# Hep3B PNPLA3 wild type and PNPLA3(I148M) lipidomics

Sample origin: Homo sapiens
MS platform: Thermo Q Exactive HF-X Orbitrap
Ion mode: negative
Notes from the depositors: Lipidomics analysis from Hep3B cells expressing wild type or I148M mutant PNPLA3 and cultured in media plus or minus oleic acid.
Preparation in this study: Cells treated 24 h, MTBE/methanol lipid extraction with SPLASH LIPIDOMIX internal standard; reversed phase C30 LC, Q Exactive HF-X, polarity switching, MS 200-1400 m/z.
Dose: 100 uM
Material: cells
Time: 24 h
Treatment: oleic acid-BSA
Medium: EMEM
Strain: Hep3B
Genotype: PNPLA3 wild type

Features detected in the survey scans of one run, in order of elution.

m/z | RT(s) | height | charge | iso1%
900.4979 | 721 | 1.6e5 | 1 | 51
894.4815 | 721 | 1.5e5 | 1 | 60
1538.1113 | 721 | 9.7e4 | - | -
1653.0926 | 721 | 9.0e4 | 1 | 127
702.5864 | 721 | 7.7e4 | - | -
236.1052 | 721 | 7.4e4 | - | -
1575.1293 | 721 | 6.6e4 | - | -
297.1529 | 721 | 6.6e4 | - | -
770.7217 | 721 | 5.7e4 | - | -
285.2071 | 721 | 5.5e4 | - | -
764.6064 | 722 | 1.7e5 | - | -
798.5265 | 722 | 1.2e5 | - | -
862.5973 | 722 | 1.1e5 | - | -
1023.5401 | 722 | 7.8e4 | - | -
397.3686 | 722 | 6.5e4 | - | -
858.5976 | 722 | 5.7e4 | - | -
297.1621 | 722 | 5.5e4 | - | -
884.5641 | 723 | 2.3e5 | - | -
756.5551 | 723 | 1.6e5 | - | -
1536.1059 | 723 | 9.0e4 | - | -
672.4981 | 723 | 8.0e4 | - | -
737.5517 | 723 | 7.4e4 | - | -
735.5817 | 724 | 1.9e5 | - | -
453.4313 | 724 | 1.8e5 | - | -
748.6149 | 724 | 7.6e4 | - | -
1519.1430 | 724 | 6.5e4 | - | -
1558.0860 | 724 | 4.4e4 | - | -
248.9526 | 724 | 4.3e4 | - | -
896.4973 | 725 | 1.3e5 | 1 | 52
743.5953 | 725 | 9.5e4 | 1 | 67
1534.0837 | 725 | 9.1e4 | 1 | 76
302.8335 | 725 | 6.3e4 | - | -
474.2861 | 725 | 5.8e4 | - | -
265.1479 | 725 | 4.9e4 | - | -
970.5002 | 725 | 7.6e4 | - | -
903.5168 | 725 | 7.2e4 | - | -
1513.1040 | 725 | 7.1e4 | - | -
221.1544 | 725 | 7.0e4 | - | -
880.5248 | 725 | 5.0e4 | - | -
239.0921 | 725 | 4.6e4 | - | -
796.5119 | 726 | 2.2e5 | 1 | 68
425.4001 | 726 | 1.6e5 | - | -
736.5508 | 726 | 1.4e5 | - | -
440.4189 | 726 | 6.5e4 | - | -
774.6377 | 726 | 4.7e4 | - | -
836.5823 | 727 | 2.2e5 | 1 | 49
848.5446 | 727 | 2.0e5 | - | -
760.5499 | 727 | 1.9e5 | - | -
310.9310 | 727 | 6.5e4 | - | -
626.5373 | 727 | 5.5e4 | - | -
586.6279 | 728 | 9.4e4 | - | -
578.4354 | 728 | 9.3e4 | - | -
727.6005 | 728 | 5.9e4 | - | -
621.5210 | 728 | 5.9e4 | - | -
757.6467 | 729 | 3.8e5 | 1 | 49
668.5475 | 729 | 3.5e5 | 1 | 47
582.2553 | 729 | 1.5e5 | 1 | 43
1304.0478 | 729 | 8.8e4 | - | -
650.1965 | 729 | 7.4e4 | - | -
207.0882 | 729 | 6.1e4 | - | -
952.5515 | 729 | 6.0e4 | - | -
1109.9951 | 729 | 5.6e4 | - | -
215.1285 | 729 | 5.5e4 | - | -
511.4731 | 729 | 5.0e4 | - | -
990.5658 | 729 | 5.0e4 | - | -
888.4979 | 730 | 1.5e5 | - | -
1275.7935 | 730 | 1.1e5 | 1 | 70
608.5074 | 730 | 8.2e4 | 1 | 60
1290.0332 | 730 | 6.9e4 | 1 | 97
827.6409 | 730 | 6.4e4 | - | -
841.6250 | 730 | 5.9e4 | - | -
696.4880 | 731 | 3.5e5 | 1 | 61
862.5573 | 731 | 2.7e5 | - | -
861.5508 | 731 | 2.6e5 | - | -
934.6475 | 731 | 1.8e5 | 1 | 59
582.7787 | 731 | 1.2e5 | - | -
583.4591 | 731 | 1.1e5 | - | -
882.4816 | 731 | 8.5e4 | - | -
846.5284 | 731 | 7.5e4 | 1 | 79
650.8119 | 731 | 6.5e4 | - | -
1121.0255 | 731 | 6.0e4 | - | -
202.9284 | 731 | 4.5e4 | - | -
816.5097 | 731 | 7.5e4 | 1 | 64
482.4663 | 731 | 5.5e4 | - | -
939.5974 | 731 | 5.2e4 | - | -
645.4492 | 731 | 4.8e4 | - | -
866.5074 | 731 | 4.6e4 | - | -
735.5195 | 732 | 3.3e5 | 1 | 33
839.5617 | 732 | 2.3e5 | - | -
1122.7153 | 732 | 1.8e5 | 1 | 71
570.5106 | 733 | 1.4e5 | - | -
863.5616 | 733 | 1.2e5 | - | -
840.6192 | 733 | 4.5e4 | - | -
638.4982 | 734 | 9.8e4 | - | -
742.6320 | 734 | 9.4e4 | - | -
737.6779 | 734 | 9.3e4 | - | -
770.5753 | 735 | 7.2e4 | - | -
967.5541 | 735 | 6.4e4 | - | -
1032.4722 | 735 | 4.7e4 | - | -
819.3373 | 735 | 4.2e4 | - | -
763.6026 | 736 | 1.9e5 | 1 | 36
880.5325 | 736 | 1.8e5 | 1 | 54
902.5144 | 737 | 2.0e5 | 1 | 54
248.9727 | 737 | 1.6e5 | - | -
299.9190 | 737 | 1.3e5 | - | -
859.5885 | 737 | 1.2e5 | 1 | 75
970.5017 | 737 | 9.7e4 | - | -
407.1686 | 737 | 6.1e4 | - | -
743.6345 | 737 | 5.4e4 | - | -
212.9104 | 737 | 5.0e4 | - | -
313.2384 | 737 | 4.7e4 | - | -
850.4978 | 737 | 4.6e4 | - | -
227.0921 | 737 | 4.5e4 | - | -
845.5350 | 737 | 4.3e4 | - | -
596.5265 | 737 | 4.3e4 | - | -
716.6155 | 737 | 4.2e4 | - | -
725.5133 | 737 | 4.1e4 | - | -
825.6337 | 738 | 2.8e5 | - | -
896.4975 | 738 | 1.5e5 | 1 | 46
228.9054 | 738 | 7.3e4 | - | -
661.4817 | 738 | 5.2e4 | - | -
964.4847 | 738 | 4.8e4 | - | -
827.6398 | 738 | 4.0e4 | - | -
685.5678 | 738 | 3.9e4 | - | -
1410.8476 | 739 | 6.4e4 | 1 | 74
902.6001 | 739 | 5.9e4 | 1 | 58
232.9863 | 739 | 4.4e4 | - | -
1038.4877 | 739 | 4.2e4 | - | -
926.5195 | 739 | 3.9e4 | - | -
329.0325 | 739 | 1.1e5 | - | -
877.6432 | 739 | 5.3e4 | 1 | 59
774.6380 | 739 | 4.7e4 | - | -
925.5813 | 739 | 4.7e4 | - | -
384.9351 | 739 | 4.5e4 | - | -
226.9781 | 740 | 2.4e5 | - | -
826.6362 | 740 | 1.6e5 | - | -
300.0963 | 740 | 8.9e4 | - | -
1233.7829 | 740 | 6.0e4 | 1 | 82
629.4435 | 740 | 4.3e4 | - | -
446.9058 | 740 | 4.0e4 | - | -
971.5057 | 740 | 4.0e4 | - | -
212.9788 | 741 | 2.6e5 | - | -
271.0159 | 741 | 9.5e4 | - | -
484.9999 | 741 | 8.3e4 | - | -
206.9722 | 741 | 7.3e4 | - | -
698.5136 | 741 | 6.8e4 | 1 | 40
236.9298 | 741 | 6.3e4 | - | -
216.8792 | 741 | 4.8e4 | - | -
755.4845 | 741 | 4.5e4 | - | -
242.9433 | 742 | 1.8e5 | - | -
769.5741 | 742 | 1.2e5 | - | -
755.5432 | 743 | 2.4e5 | - | -
241.9959 | 743 | 9.4e4 | - | -
960.6621 | 743 | 7.8e4 | 1 | 67
657.4753 | 744 | 4.5e4 | - | -
794.6326 | 745 | 3.5e5 | - | -
864.5732 | 745 | 6.6e4 | - | -
233.9302 | 745 | 6.2e4 | - | -
203.0597 | 745 | 5.9e4 | - | -
979.5606 | 745 | 5.9e4 | - | -
812.5815 | 746 | 3.5e5 | - | -
911.5726 | 746 | 1.4e5 | - | -
249.9779 | 746 | 1.4e5 | - | -
1207.7667 | 746 | 1.2e5 | 1 | 82
304.9138 | 746 | 6.1e4 | - | -
625.5165 | 746 | 5.9e4 | - | -
973.5430 | 746 | 4.0e4 | - | -
827.5654 | 746 | 1.7e5 | - | -
946.5793 | 746 | 1.4e5 | - | -
905.5566 | 746 | 8.4e4 | - | -
939.5966 | 746 | 5.5e4 | - | -
762.5661 | 747 | 3.4e5 | 1 | 47
801.6138 | 747 | 2.8e5 | - | -
914.5350 | 747 | 2.1e5 | 1 | 56
948.5936 | 747 | 1.6e5 | - | -
820.5872 | 747 | 9.8e4 | - | -
908.5197 | 748 | 3.8e5 | - | -
802.6154 | 748 | 2.5e5 | - | -
562.5195 | 748 | 2.2e5 | - | -
772.2696 | 749 | 3.3e5 | - | -
784.9281 | 749 | 3.0e5 | - | -
1607.1258 | 750 | 2.6e5 | - | -
439.4156 | 750 | 2.1e5 | - | -
1640.1785 | 751 | 2.6e5 | - | -
918.5545 | 752 | 3.2e5 | - | -
1648.1424 | 753 | 2.6e5 | - | -
201.3999 | 753 | 3.2e5 | - | -
201.3944 | 754 | 3.8e5 | - | -
1553.1302 | 755 | 3.2e5 | - | -
302.8322 | 755 | 2.5e5 | - | -
819.5610 | 755 | 2.1e5 | - | -
858.5273 | 758 | 3.5e5 | - | -
302.8280 | 758 | 2.1e5 | - | -
1554.1304 | 759 | 2.2e5 | - | -
961.5533 | 762 | 3.0e5 | - | -
207.9040 | 762 | 2.0e5 | - | -
777.5497 | 762 | 1.8e5 | - | -
1658.1557 | 763 | 3.9e5 | 1 | 113
832.0297 | 764 | 3.7e5 | - | -
838.6256 | 764 | 3.7e5 | - | -
847.5828 | 764 | 3.1e5 | - | -
822.5656 | 764 | 2.9e5 | - | -
207.8987 | 764 | 2.2e5 | - | -
649.5145 | 764 | 1.7e5 | - | -
963.6266 | 765 | 2.9e5 | 1 | 86
1684.1713 | 765 | 2.1e5 | - | -
425.4001 | 766 | 2.0e5 | - | -
1649.1598 | 766 | 3.3e5 | 1 | 95
914.5530 | 767 | 2.2e5 | - | -
1571.1044 | 767 | 2.0e5 | - | -
212.9787 | 767 | 1.8e5 | - | -
1435.0557 | 768 | 3.0e5 | - | -
716.8691 | 768 | 2.3e5 | - | -
710.9678 | 768 | 2.0e5 | - | -
846.4806 | 769 | 2.1e5 | - | -
831.1673 | 769 | 2.0e5 | - | -
722.1460 | 769 | 1.9e5 | - | -
860.5918 | 771 | 3.7e5 | 1 | 71
1030.8772 | 771 | 2.8e5 | - | -
1570.1033 | 771 | 2.1e5 | - | -
742.4152 | 772 | 3.5e5 | - | -
1596.1196 | 773 | 2.0e5 | 1 | 143
582.5295 | 773 | 3.4e5 | - | -
701.5825 | 773 | 1.7e5 | - | -
856.5283 | 774 | 3.7e5 | 1 | 58
826.5018 | 774 | 3.1e5 | - | -
736.6447 | 774 | 2.7e5 | - | -
737.6373 | 774 | 1.3e5 | - | -
1508.0686 | 775 | 3.8e5 | 1 | 80
743.9257 | 775 | 3.8e5 | - | -
281.2489 | 775 | 2.0e5 | - | -
742.3961 | 776 | 3.7e5 | - | -
743.9055 | 776 | 3.5e5 | - | -
737.6730 | 776 | 2.9e5 | - | -
749.4836 | 776 | 2.7e5 | - | -
878.5128 | 776 | 2.3e5 | - | -
818.5946 | 777 | 2.5e5 | - | -
756.5525 | 777 | 2.0e5 | - | -
1579.1521 | 777 | 2.0e5 | - | -
862.5601 | 777 | 1.7e5 | - | -
1532.0726 | 779 | 3.1e5 | 1 | 91
1044.8576 | 779 | 3.7e5 | - | -
1576.1319 | 780 | 3.7e5 | 1 | 82
302.8319 | 780 | 2.1e5 | - | -
1484.0684 | 780 | 2.0e5 | - | -
767.1366 | 781 | 3.8e5 | 3 | 160
761.3848 | 781 | 3.7e5 | - | -
747.6169 | 781 | 2.8e5 | - | -
303.2328 | 781 | 2.4e5 | - | -
649.5140 | 781 | 2.2e5 | - | -
829.5360 | 781 | 1.8e5 | - | -
1582.0978 | 781 | 1.5e5 | - | -
709.6472 | 783 | 3.1e5 | - | -
473.2819 | 783 | 2.4e5 | - | -
1097.8603 | 784 | 1.8e5 | - | -
325.1841 | 784 | 1.7e5 | - | -
1075.8855 | 785 | 2.1e5 | 1 | 93
1485.0730 | 785 | 1.8e5 | - | -
1583.0991 | 785 | 1.6e5 | - | -
710.6502 | 785 | 1.4e5 | - | -
778.6155 | 786 | 2.2e5 | - | -
784.5115 | 786 | 1.9e5 | - | -
481.3322 | 786 | 1.8e5 | - | -
652.5134 | 786 | 1.7e5 | - | -
866.5827 | 786 | 1.5e5 | - | -
857.5336 | 786 | 9.9e4 | - | -
214.1346 | 787 | 1.5e5 | - | -
970.5026 | 787 | 9.7e4 | - | -
922.5113 | 787 | 9.7e4 | - | -
1564.1514 | 787 | 6.9e4 | - | -
843.5381 | 788 | 2.3e5 | 1 | 79
704.5231 | 788 | 1.7e5 | 1 | 56
735.5824 | 788 | 1.6e5 | - | -
1574.1349 | 788 | 1.1e5 | 1 | 107
764.5297 | 788 | 8.0e4 | - | -
221.1543 | 788 | 5.9e4 | - | -
1327.8102 | 789 | 1.4e5 | 1 | 91
906.6225 | 789 | 1.3e5 | - | -
821.5669 | 789 | 8.9e4 | - | -
1570.1078 | 789 | 8.5e4 | - | -
339.1998 | 789 | 8.0e4 | - | -
511.4734 | 789 | 7.9e4 | - | -
474.2858 | 789 | 4.4e4 | - | -
440.4188 | 790 | 7.7e4 | - | -
898.5083 | 790 | 5.8e4 | - | -
830.5000 | 791 | 1.2e5 | - | -
817.5725 | 791 | 9.2e4 | - | -
1617.1855 | 791 | 8.4e4 | - | -
774.5324 | 791 | 7.1e4 | - | -
847.5840 | 791 | 7.0e4 | - | -
757.6463 | 791 | 5.1e4 | - | -
804.1524 | 791 | 4.3e4 | - | -
924.5943 | 792 | 1.3e5 | 1 | 66
830.6852 | 792 | 1.2e5 | - | -
922.5798 | 792 | 1.1e5 | - | -
1592.1744 | 792 | 6.9e4 | - | -
820.5638 | 792 | 6.4e4 | - | -
882.5454 | 792 | 6.3e4 | - | -
737.5829 | 792 | 6.1e4 | - | -
748.5702 | 792 | 5.0e4 | - | -
822.5645 | 792 | 4.8e4 | - | -
201.1488 | 792 | 4.6e4 | - | -
940.5500 | 793 | 1.2e5 | - | -
775.5964 | 793 | 1.1e5 | - | -
1590.1670 | 793 | 1.1e5 | - | -
227.0922 | 793 | 4.9e4 | - | -
496.4821 | 793 | 4.8e4 | - | -
827.5065 | 794 | 4.4e4 | - | -
960.5505 | 794 | 1.5e5 | - | -
874.5702 | 794 | 1.1e5 | - | -
313.2385 | 794 | 7.1e4 | - | -
719.5861 | 794 | 6.0e4 | - | -
805.6253 | 794 | 5.7e4 | - | -
716.4876 | 794 | 5.3e4 | - | -
551.5405 | 794 | 4.1e4 | - | -
811.2707 | 794 | 4.1e4 | - | -
863.5660 | 795 | 1.7e5 | - | -
1502.1147 | 795 | 1.1e5 | 1 | 92
736.6802 | 795 | 8.5e4 | - | -
1530.1370 | 795 | 8.2e4 | - | -
751.5467 | 795 | 7.7e4 | - | -
748.4707 | 795 | 7.6e4 | - | -
838.5978 | 795 | 6.9e4 | - | -
765.5277 | 795 | 5.7e4 | - | -
1532.0805 | 795 | 5.7e4 | 1 | 142
1597.1199 | 795 | 4.9e4 | - | -
816.6087 | 795 | 4.8e4 | - | -
455.4106 | 795 | 4.6e4 | - | -
1512.0963 | 795 | 4.3e4 | - | -
737.6717 | 795 | 4.2e4 | - | -
1379.8416 | 796 | 2.6e5 | 1 | 100
762.5996 | 796 | 2.4e5 | 1 | 50
900.5845 | 796 | 1.5e5 | - | -
873.4991 | 796 | 1.2e5 | - | -
940.4871 | 796 | 1.2e5 | 1 | 36
1486.0852 | 796 | 9.8e4 | 1 | 79
826.5009 | 796 | 8.0e4 | - | -
846.5478 | 796 | 7.1e4 | - | -
742.9277 | 796 | 6.7e4 | - | -
924.5078 | 796 | 4.8e4 | - | -
878.5138 | 797 | 3.4e5 | 1 | 53
946.5016 | 797 | 1.2e5 | 1 | 50
794.5848 | 797 | 7.2e4 | - | -
1014.4886 | 797 | 4.5e4 | - | -
839.5636 | 798 | 2.1e5 | - | -
761.5167 | 798 | 1.0e5 | - | -
1028.5370 | 798 | 6.4e4 | - | -
1008.4728 | 798 | 6.0e4 | - | -
748.6174 | 798 | 5.3e4 | - | -
211.0972 | 798 | 5.2e4 | - | -
474.2859 | 798 | 5.1e4 | - | -
1221.7849 | 798 | 4.5e4 | - | -
870.5618 | 798 | 3.9e4 | - | -
1480.8889 | 799 | 3.8e5 | 1 | 87
212.9788 | 799 | 2.9e5 | - | -
1192.7568 | 799 | 2.1e5 | 1 | 78
966.5661 | 799 | 1.8e5 | 1 | 53
853.6446 | 799 | 1.4e5 | - | -
715.6129 | 799 | 6.3e4 | - | -
804.6461 | 799 | 5.2e4 | - | -
850.5593 | 799 | 4.6e4 | - | -
915.5984 | 800 | 2.9e5 | 1 | 57
221.8784 | 800 | 4.1e4 | - | -
803.5655 | 800 | 1.9e5 | - | -
840.5743 | 800 | 1.9e5 | 1 | 46
239.1286 | 800 | 4.5e4 | - | -
224.8800 | 800 | 3.9e4 | - | -
800.5611 | 801 | 8.0e4 | - | -
869.5608 | 801 | 7.0e4 | - | -
914.5513 | 801 | 5.3e4 | - | -
957.5700 | 802 | 2.2e5 | 1 | 71
622.5413 | 802 | 8.0e4 | - | -
690.5295 | 802 | 7.0e4 | - | -
901.5869 | 802 | 5.6e4 | - | -
751.5370 | 802 | 4.1e4 | - | -
1019.5391 | 802 | 4.0e4 | - | -
829.5953 | 803 | 1.6e5 | - | -
811.5808 | 803 | 1.1e5 | - | -
873.6696 | 803 | 7.5e4 | - | -
1025.5560 | 803 | 7.4e4 | - | -
822.5274 | 803 | 6.5e4 | 1 | 52
686.5733 | 803 | 5.5e4 | - | -
1008.5387 | 803 | 4.6e4 | 1 | 58
777.6367 | 804 | 1.6e5 | 1 | 40
650.5172 | 804 | 8.5e4 | - | -
1345.7965 | 804 | 8.3e4 | 1 | 60
803.6271 | 804 | 8.0e4 | - | -
842.5904 | 804 | 6.9e4 | - | -
839.6093 | 804 | 4.7e4 | - | -
862.5976 | 805 | 1.4e5 | 1 | 46
842.5334 | 805 | 1.1e5 | - | -
791.6180 | 805 | 8.1e4 | - | -
825.6345 | 805 | 6.7e4 | - | -
1269.7509 | 805 | 4.5e4 | 1 | 67
841.6255 | 805 | 4.0e4 | - | -
827.5927 | 807 | 7.6e4 | - | -
1353.8253 | 808 | 2.3e5 | 1 | 74
868.6079 | 808 | 4.9e4 | - | -
1218.7323 | 808 | 4.0e4 | 1 | 93
848.5442 | 810 | 5.4e4 | - | -
